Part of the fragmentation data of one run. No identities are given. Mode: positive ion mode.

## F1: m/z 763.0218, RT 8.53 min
strong (>30%): 103.0441 117.0959 157.1251 175.1370 186.1288 233.1785 389.2516 505.3385 637.3782 753.4673 759.5145
medium (5-30%): 87.0497 99.0864 108.0913 115.0800 157.1096 163.1020 191.0996 194.1073 215.1512 249.1375 291.2218 313.2024 331.2153 347.1716 371.2354 405.2122 447.2969 463.2510 521.2970 563.3762 579.3375 580.3352 695.4183 754.4693 760.0143

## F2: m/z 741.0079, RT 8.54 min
strong (>30%): 117.0956 157.1091 157.1259 175.1371 186.1280 233.1785 389.2526 419.2264 447.2932 477.2677 709.4354
medium (5-30%): 81.0378 87.0501 99.0854 103.0429 108.0917 115.0810 147.0692 172.0964 205.1109 215.1497 255.1598 313.2010 331.2134 361.1870 371.2468 505.3355 535.3147 563.3812 593.3514 651.3925 652.3969 710.4435 737.4966 737.9909 738.5076

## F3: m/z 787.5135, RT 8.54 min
strong (>30%): 787.5128
medium (5-30%): 117.0967 175.1371 233.1790 389.2547
weak (<5%): 87.0499 99.0858 103.0445 115.0803 131.0738 157.1088 157.1281 158.0776 159.1403 177.1187 186.1284 235.1210 253.1344 291.2216 313.2023 331.2151 333.1616 391.2001 447.2968 449.2393 505.3385 507.2814 563.3782 565.3257 623.3668 653.4097 681.4061 739.4529 740.4525 758.4989 785.5261

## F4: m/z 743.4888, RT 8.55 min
strong (>30%): 743.4878
medium (5-30%): 117.0963 175.1369
weak (<5%): 87.0500 99.0861 103.0436 108.0918 115.0795 147.0703 157.1079 157.1267 186.1295 205.1103 215.1510 233.1771 255.1588 313.2008 331.2137 361.1862 371.2422 389.2520 390.2573 419.2265 420.2291 429.2838 447.2956 477.2697 505.3358 535.3116 563.3807 593.3505 651.3964 652.3951 679.4631 709.4367 710.4346

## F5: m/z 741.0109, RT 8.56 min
strong (>30%): 99.0867 103.0448 115.0802 117.0959 157.1083 157.1267 175.1381 233.1780 389.2551 447.2955 593.3516 709.4368
medium (5-30%): 87.0492 133.0911 147.0708 177.1174 186.1282 215.1496 255.1567 291.2176 313.2003 331.2106 361.1868 419.2278 448.3038 477.2693 505.3340 535.3126 563.3807 651.3951 679.4504 710.4388 714.4851 714.9836 737.4972 737.9977

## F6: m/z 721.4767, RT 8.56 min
strong (>30%): 721.4746
medium (5-30%): 117.0956 175.1379
weak (<5%): 87.0480 99.0869 103.0445 115.0798 157.1084 157.1258 161.0837 186.1288 215.1477 233.1776 313.2011 331.2105 371.2446 375.1999 389.2515 390.2536 429.2965 433.2440 447.2953 448.2966 491.2850 492.2873 505.3388 549.3273 550.3302 563.3746 607.3707 608.3682 665.4092 666.4101 692.4711 718.4628 719.4855

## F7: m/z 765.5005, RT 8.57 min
strong (>30%): 765.5011
medium (5-30%): 117.0964 175.1379 186.1294
weak (<5%): 81.0368 87.0506 99.0842 103.0452 115.0800 133.0907 157.1061 157.1254 159.1441 215.1488 233.1786 244.1690 313.1987 347.1730 371.2408 389.2542 405.2109 447.2944 448.2958 463.2579 505.3392 521.2970 522.3009 563.3753 579.3383 621.4232 637.3782 695.4217 703.4695 753.4670 754.4691 763.5294

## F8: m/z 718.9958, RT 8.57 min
strong (>30%): 99.0869 115.0797 117.0961 157.1261 175.1367 186.1279 233.1778 389.2510 491.2830 607.3739
medium (5-30%): 87.0491 103.0457 108.0900 118.0991 157.1065 161.0857 166.1326 179.1035 291.2202 313.2022 331.2074 371.2424 375.2000 390.2522 433.2442 447.2936 505.3370 549.3278 563.3770 621.4249 665.4095 666.4189 679.4566 692.4772 692.9810 715.4808

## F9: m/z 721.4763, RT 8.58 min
strong (>30%): 721.4748
medium (5-30%): 117.0962
weak (<5%): 87.0480 99.0864 103.0434 115.0807 133.0902 157.1076 157.1269 161.0853 175.1369 176.1390 186.1285 215.1488 233.1792 313.2015 317.1602 331.2156 371.2442 375.2006 389.2552 390.2571 433.2445 434.2487 447.2946 491.2852 505.3383 549.3270 550.3279 563.3838 607.3682 608.3687 665.4086 666.4108 692.4724 718.4634

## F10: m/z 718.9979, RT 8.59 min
strong (>30%): 99.0861 103.0436 117.0958 157.1248 175.1368 186.1282 389.2502 433.2434 447.2935 491.2843 665.4084
medium (5-30%): 81.0376 108.0897 115.0805 161.0844 177.1213 215.1507 219.1266 233.1794 255.1642 277.1712 291.2199 313.2034 331.2121 375.2060 390.2561 445.2818 505.3336 549.3286 563.3774 607.3660 666.4143 692.4724 692.9799 715.4805 715.9925

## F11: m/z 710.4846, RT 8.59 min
strong (>30%): 87.0510 99.0869 103.0440 117.0956 157.1264 161.0853 175.1373 375.2004 433.2382 491.2831 549.3276 607.3732 665.4080 707.4733 707.9760 708.4685
medium (5-30%): 81.0339 115.0811 133.0898 144.0824 166.0961 177.1167 215.1709 219.1218 233.1770 447.2985 505.3350 608.3698 649.4301 649.7620 650.0966 654.7682 706.9567 708.7804

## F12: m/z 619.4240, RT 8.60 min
strong (>30%): 87.0500 89.0650 99.0868 115.0810 117.0956 133.0904 157.1232 175.1374 233.1798 313.2032 389.2545 447.2954 481.2681 505.3395 597.3463
medium (5-30%): 176.1407 177.1168 221.1419 331.2134 371.2382 390.2503 513.3143 539.2919 542.3374 549.3649 553.2952 571.3621 616.3995

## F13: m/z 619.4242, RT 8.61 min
strong (>30%): 115.0795 117.0957 133.0905 144.0828 157.1260 175.1369 177.1150 233.1796 313.2018 389.2521 447.2970 481.2599 505.3391 539.2985 563.3794 597.3495
medium (5-30%): 87.0499 99.0865 108.0911 188.1088 255.1585 331.2121 371.2464 390.2524 426.2527 448.2906 455.2769 484.2957 513.3129 542.3414 600.3842 611.3602

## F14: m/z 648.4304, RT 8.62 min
strong (>30%): 648.4268
medium (5-30%): 117.0962 175.1373 389.2517 447.2932 505.3330 612.4171 612.9178 613.4199 621.4167 645.0869 645.4211 645.4630 646.4708
weak (<5%): 87.0526 99.0876 115.0811 131.0764 157.1257 177.1148 233.1803 313.2017 331.2172 390.2563 403.2351 432.2581 461.2730 519.3151 563.3730 569.3146 577.3577 590.7292 591.0604 613.9213 627.3505 646.4261

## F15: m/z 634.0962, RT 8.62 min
strong (>30%): 117.0951 157.1253 175.1375 313.1995 389.2517 447.2928 505.3367 506.3377 563.3767
medium (5-30%): 87.0513 89.0630 99.0868 115.0808 133.0874 177.1173 186.1290 233.1787 331.2076 371.2393 372.2495 390.2516 429.2772 448.2935 503.3184 525.2958 561.3586 564.3755 603.4119 621.4160 622.4169 630.7382 632.0406

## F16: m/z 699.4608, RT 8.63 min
strong (>30%): 699.4603
medium (5-30%): 117.0961
weak (<5%): 87.0500 89.0658 99.0858 115.0825 117.0606 133.0910 157.1241 175.1021 175.1377 186.1272 215.1482 233.1783 255.1592 291.2185 313.2019 331.1878 331.2121 389.2186 389.2537 390.2231 447.2608 447.2878 448.2642 505.3008 506.3209 563.3463 621.3867 639.4246 670.4550 670.9600 671.4645 679.4285 697.0817 697.4332

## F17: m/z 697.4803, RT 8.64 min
strong (>30%): 115.0801 117.0962 175.1369 233.1741 389.2174 389.2511 447.2593 447.2918 563.3411 621.3824 679.4285
medium (5-30%): 81.0372 87.0512 99.0868 108.0907 117.0591 133.0906 144.0826 157.1084 157.1262 175.0984 177.1181 186.1264 255.1577 291.2229 313.2002 331.1826 331.2088 371.2450 505.3035 639.7606 667.4120 670.4612 670.9612 694.4388 695.4510

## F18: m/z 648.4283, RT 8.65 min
strong (>30%): 648.4272
medium (5-30%): 117.0949 131.0759 233.1788 389.2569 447.2931 461.2780 612.4173 612.9170 613.4213 645.0773 645.4164 645.7466
weak (<5%): 87.0511 99.0876 133.0897 157.1224 175.1360 313.1976 331.2137 353.2369 429.2810 505.3428 519.3105 545.3567 563.3700 577.3615 591.0636 603.4089 613.9172 627.3608 644.7479 646.0503 646.4268 646.4745 646.9280

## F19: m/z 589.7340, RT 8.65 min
strong (>30%): 99.0852 115.0807 117.0960 175.1374 313.2014 331.2110 371.2421 389.2537 447.2935 451.2514 505.3368 563.3819 567.3369
medium (5-30%): 87.0501 133.0890 157.1297 177.1157 233.1782 382.2280 390.2573 393.2091 407.1915 411.2479 437.2364 440.2675 469.2878 509.2958 527.3354 556.8562 587.5465

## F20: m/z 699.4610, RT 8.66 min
strong (>30%): 699.4602
medium (5-30%): 117.0962
weak (<5%): 89.0661 99.0861 115.0814 117.0587 133.0908 157.1248 175.1000 175.1375 186.1276 215.1477 233.1447 233.1780 255.1615 313.2016 331.1798 331.2092 371.2383 389.2158 389.2534 447.2621 447.2900 505.3044 505.3310 506.3087 563.3513 564.3439 621.3862 622.3920 639.7520 670.4576 670.9597 671.4567 679.4241 680.4276

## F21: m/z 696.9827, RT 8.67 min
strong (>30%): 117.0592 117.0955 175.1376 186.1284 447.2590 447.2936 505.2988 621.3840 693.4691
medium (5-30%): 99.0854 108.0916 115.0810 133.0907 144.0826 157.1089 157.1262 175.1033 215.1467 233.1790 291.2203 313.2017 331.1730 331.2117 389.2167 389.2544 506.3013 563.3427 563.3705 564.3409 639.4312 670.4593 670.9670 671.4581 679.4370 693.9809 695.4263

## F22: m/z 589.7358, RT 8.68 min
strong (>30%): 115.0789 117.0953 133.0901 157.1094 175.1365 177.1170 233.1783 313.2043 331.2076 371.2414 389.2523 393.2116 447.2926 505.3356 563.3799
medium (5-30%): 87.0496 108.0917 186.1283 188.1073 390.2563 411.2574 429.2804 440.2706 448.2992 451.2566 469.2886 498.8052 509.2927 567.3378 568.3420

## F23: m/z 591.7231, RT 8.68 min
strong (>30%): 591.7229
medium (5-30%): 117.0953 133.0911 175.1364 313.2003 331.2128 389.2536 393.2159 440.2660 447.2958 505.3344 563.3769 567.3431
weak (<5%): 87.0513 89.0645 144.0827 177.1130 255.1611 353.2071 371.2436 411.2489 429.2887 451.2556 469.2921 498.3082 509.2931 589.3755 589.7132

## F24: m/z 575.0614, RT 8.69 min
strong (>30%): 117.0966 133.0908 175.1355 313.1989 331.2126 349.1868 389.2511 407.2296 447.2926 448.2933 505.3307 506.3354 523.3066 563.3715
medium (5-30%): 87.0499 99.0854 115.0794 157.1080 157.1244 195.1164 233.1774 371.2378 390.2593 418.2527 418.7569 465.2701 476.2950 564.3815 572.3726 573.3727 573.4073

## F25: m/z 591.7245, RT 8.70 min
strong (>30%): 591.7217
medium (5-30%): 117.0959 175.1364 389.2517 393.2099 447.2941 505.3329 567.3393
weak (<5%): 118.0989 133.0905 144.0841 157.1083 157.1227 177.1173 313.2025 331.2108 353.2078 371.2427 382.2301 390.2540 394.2174 411.2487 429.2816 440.2691 448.2991 451.2546 498.3149 509.2947 527.3372 563.3878 585.3785 589.0297 589.3827

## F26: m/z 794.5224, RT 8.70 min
strong (>30%): 794.5202
medium (5-30%): 117.0960 175.1366 186.1281
weak (<5%): 87.0503 99.0860 103.0431 115.0794 157.1085 157.1257 163.1013 165.0882 215.1496 233.1781 244.1678 273.1901 313.2038 331.2112 347.1703 371.2408 389.2537 405.2079 447.2942 448.3004 463.2539 505.3369 521.2942 563.3816 579.3358 621.4182 637.3781 695.4249 753.4613 754.4617 791.5162 791.8518

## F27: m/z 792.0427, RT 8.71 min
strong (>30%): 99.0861 103.0437 117.0952 157.1084 157.1259 175.1374 186.1280 233.1789 389.2505 447.2930 695.4189 753.4632 788.5312
medium (5-30%): 81.0369 87.0512 108.0905 115.0802 191.0955 215.1499 313.2005 331.2117 349.2600 390.2517 405.2122 463.2559 505.3366 506.3416 521.2984 563.3739 579.3346 621.4185 637.3757 638.3784 754.4670 788.0330 789.0352

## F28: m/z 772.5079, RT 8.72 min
strong (>30%): 772.5073
medium (5-30%): 117.0958 175.1368
weak (<5%): 87.0500 99.0859 103.0442 115.0803 119.0746 147.0693 157.1108 157.1247 186.1269 205.1090 215.1485 233.1773 244.1702 255.1605 313.2029 331.2103 361.1853 371.2480 389.2528 419.2283 447.2931 477.2700 505.3338 535.3114 563.3796 593.3519 651.3939 652.3998 709.4409 710.4498 767.4771 768.4818 769.4805

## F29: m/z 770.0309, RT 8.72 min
strong (>30%): 99.0859 108.0908 117.0959 157.1270 175.1362 186.1286 205.1114 233.1770 389.2523 419.2258 447.2946 505.3344 535.3123 651.3911 709.4337 767.4793
medium (5-30%): 87.0501 103.0447 115.0801 133.0898 147.0703 157.1082 172.0934 244.1702 263.1517 313.2000 331.2112 361.1818 477.2682 506.3415 563.3790 593.3556 652.3999 710.4352 766.5216 768.4841

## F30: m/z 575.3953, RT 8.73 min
strong (>30%): 117.0972 175.1367 313.1995 331.2144 349.1852 389.2539 447.2887 476.2975 505.3346 563.3698
medium (5-30%): 89.0666 103.0443 133.0894 157.1074 157.1264 177.1146 233.1791 371.2410 387.2344 407.2232 418.2552 429.2841 445.2896 448.3037 465.2704 487.3295 506.3322 523.3110 534.3304 573.4343

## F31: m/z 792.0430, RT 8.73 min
strong (>30%): 99.0866 117.0959 157.1262 175.1378 233.1786 788.5354 789.0345
medium (5-30%): 87.0494 103.0448 115.0805 163.1005 176.1385 186.1295 291.2244 313.2016 331.2104 347.1709 371.2383 389.2514 405.2137 447.2944 463.2506 505.3342 521.2946 563.3748 564.3799 579.3351 580.3385 621.4161 637.3771 695.4148 696.4341 753.4609 754.4676 788.0364 789.5365

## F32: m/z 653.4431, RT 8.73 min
strong (>30%): 117.0957 133.0907 175.1373 177.1149 389.2560 393.2121 447.2896 505.3384 595.3998 595.7319
medium (5-30%): 87.0513 99.0852 108.0912 115.0815 144.0813 166.0965 188.1068 233.1803 313.1991 349.1896 391.2363 419.2616 433.2814 477.3014 507.3265 551.3383 563.3738 564.8536 596.0724 621.4229 641.3723 650.4163 651.4146

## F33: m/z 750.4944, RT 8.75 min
strong (>30%): 750.4955
medium (5-30%): 117.0959 747.4812 747.8192 748.1542
weak (<5%): 87.0509 99.0855 103.0435 115.0790 157.1088 161.0849 175.1366 179.1015 186.1282 215.1519 233.1796 313.1980 331.2133 371.2437 375.1973 389.2524 433.2409 447.2928 491.2879 505.3384 549.3245 563.3773 607.3669 608.3700 621.4211 665.4102 666.4108 723.4504 724.4583 748.4888 748.8162

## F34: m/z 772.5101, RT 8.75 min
strong (>30%): 772.5070
medium (5-30%): 117.0955 175.1373 389.2513
weak (<5%): 81.0377 87.0504 99.0856 103.0444 115.0800 147.0685 157.1077 157.1266 172.0952 186.1281 233.1790 255.1618 313.1995 331.2119 361.1857 419.2306 447.2939 448.2976 477.2684 487.3232 505.3324 535.3134 563.3757 593.3539 594.3544 651.3892 652.4005 709.4355 710.4406 743.5031 767.4766 768.4803

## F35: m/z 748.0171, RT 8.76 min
strong (>30%): 117.0949 157.1103 157.1243 175.1371 186.1278 233.1765 389.2540 447.2957 505.3374 549.3243 665.4081 723.4498
medium (5-30%): 81.0381 87.0500 99.0863 103.0439 108.0909 115.0804 133.0910 144.0828 161.0860 291.2198 313.2041 331.2160 371.2426 375.2003 433.2438 491.2834 506.3382 563.3718 607.3680 608.3666 688.1267 721.4945 724.4562 745.5202

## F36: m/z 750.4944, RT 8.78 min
strong (>30%): 750.4942
medium (5-30%): 117.0962 747.4864 747.8199 748.1503
weak (<5%): 103.0437 115.0805 157.1085 161.0841 175.1373 186.1275 215.1485 233.1792 313.1998 331.2106 371.2404 375.2007 389.2521 433.2403 447.2944 491.2841 505.3366 549.3232 563.3775 607.3637 608.3735 621.4141 665.4125 666.4167 688.4579 688.7896 721.5036 723.4534 724.4515 747.1397 748.4858

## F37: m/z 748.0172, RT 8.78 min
strong (>30%): 99.0859 115.0802 117.0960 157.1257 175.1365 233.1762 331.2130 389.2546 447.2915 549.3289 607.3624 665.4061 723.4495 744.5004 745.0071
medium (5-30%): 87.0502 103.0441 133.0894 157.1104 161.0845 177.1178 179.1019 186.1295 215.1487 255.1604 313.1992 375.2021 433.2377 491.2863 505.3331 607.4072 688.1237 721.4933 744.8494 745.1721 745.5071

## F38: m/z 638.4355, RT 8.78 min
strong (>30%): 87.0504 115.0798 117.0954 133.0898 157.1256 175.1372 233.1772 313.2032 331.2121 389.2526 426.2512 447.2929 481.2671 484.3014 505.3353 539.3071 563.3786 597.3482 621.4168 635.4091
medium (5-30%): 89.0649 144.0830 157.1096 177.1164 371.2437 390.2583 437.2426 448.2968 564.3850 636.4169

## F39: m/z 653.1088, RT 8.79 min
strong (>30%): 115.0815 117.0962 133.0906 157.1258 175.1371 389.2520 447.2954 505.3326 525.2849 563.3747 583.3331 641.3727 649.7546 650.4253
medium (5-30%): 87.0516 89.0657 99.0848 108.0916 166.0945 177.1167 186.1287 188.1074 233.1765 313.2018 331.2104 448.2865 477.2951 506.3055 535.3302 535.8403 564.3814 584.3334 595.3984 621.4232 622.4095 651.4088

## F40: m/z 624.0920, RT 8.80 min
strong (>30%): 89.0658 117.0942 133.0905 175.1368 233.1782 313.2011 331.2108 389.2526 447.2928 505.3358 553.3199 563.3788 622.0237
medium (5-30%): 87.0507 99.0862 115.0807 144.0818 157.1281 177.1162 371.2415 404.2372 433.2689 433.7651 437.2393 491.3060 495.2762 506.3352 611.3593 621.0665 621.4142

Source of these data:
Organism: Mus musculus
Mass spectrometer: impact
Material: feces
Method: LC-MS C18 positive ESI, maXis Impact
Health: healthy
Infection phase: post
Latitude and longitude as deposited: 32.84 N, 117.26 W
Treatment: uninfected control
Time: day 17 post-infection
Extract: 50% methanol
MassIVE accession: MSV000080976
